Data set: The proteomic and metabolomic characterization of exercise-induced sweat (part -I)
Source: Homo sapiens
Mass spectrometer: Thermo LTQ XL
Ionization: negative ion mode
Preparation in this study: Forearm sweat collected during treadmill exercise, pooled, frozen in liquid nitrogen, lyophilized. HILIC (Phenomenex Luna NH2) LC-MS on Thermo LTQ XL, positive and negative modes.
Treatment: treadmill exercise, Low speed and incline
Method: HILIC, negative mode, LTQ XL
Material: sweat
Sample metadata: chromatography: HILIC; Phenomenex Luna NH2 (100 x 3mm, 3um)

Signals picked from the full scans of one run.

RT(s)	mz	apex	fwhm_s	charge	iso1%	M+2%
6	186.792	2.9e4	3	-	-	-
15	186.797	3.1e4	1	-	-	-
21	129.056	3.2e4	3	-	-	-
22	128.960	4.0e4	14	-	-	-
23	137.010	2.5e4	2	-	-	-
24	129.056	3.2e4	1	-	-	-
27	186.798	2.7e4	2	-	-	-
28	129.057	2.8e4	3	-	-	-
29	186.805	3.0e4	3	-	-	-
32	100.961	5.8e4	8	-	-	-
32	129.057	2.3e4	2	-	-	-
33	309.176	4.7e4	1	-	-	-
34	265.149	2.5e5	2	-	-	-
34	193.054	2.3e4	3	-	-	-
34	187.042	1.3e6	3	1	6	-
34	186.046	3.2e5	3	-	-	-
37	391.237	7.4e4	1	-	-	-
37	363.204	6.6e4	1	-	-	-
38	184.073	1.9e5	1	-	-	-
38	188.898	6.0e4	3	-	-	-
38	335.172	1.1e5	1	-	-	-
38	112.986	1.3e6	2	-	-	-
39	158.992	5.8e4	2	-	-	-
39	201.113	5.4e4	1	-	-	-
39	190.895	4.5e4	3	-	-	-
39	134.866	5.2e4	1	-	-	-
40	167.932	5.6e4	2	-	-	-
40	129.020	3.9e4	2	-	-	-
40	110.976	3.7e4	2	-	-	-
40	115.004	5.4e4	3	-	-	-
40	241.899	4.7e4	1	-	-	-
41	124.985	7.5e4	3	-	-	-
41	107.994	5.9e4	3	-	-	-
41	146.966	2.4e5	3	-	-	-
42	131.036	3.1e4	2	-	-	-
43	133.992	4.8e4	2	-	-	-
47	137.036	7.3e5	3	1	8	-
47	216.962	4.6e4	2	-	-	-
47	218.960	4.1e4	3	-	-	-
48	128.960	3.4e4	8	-	-	-
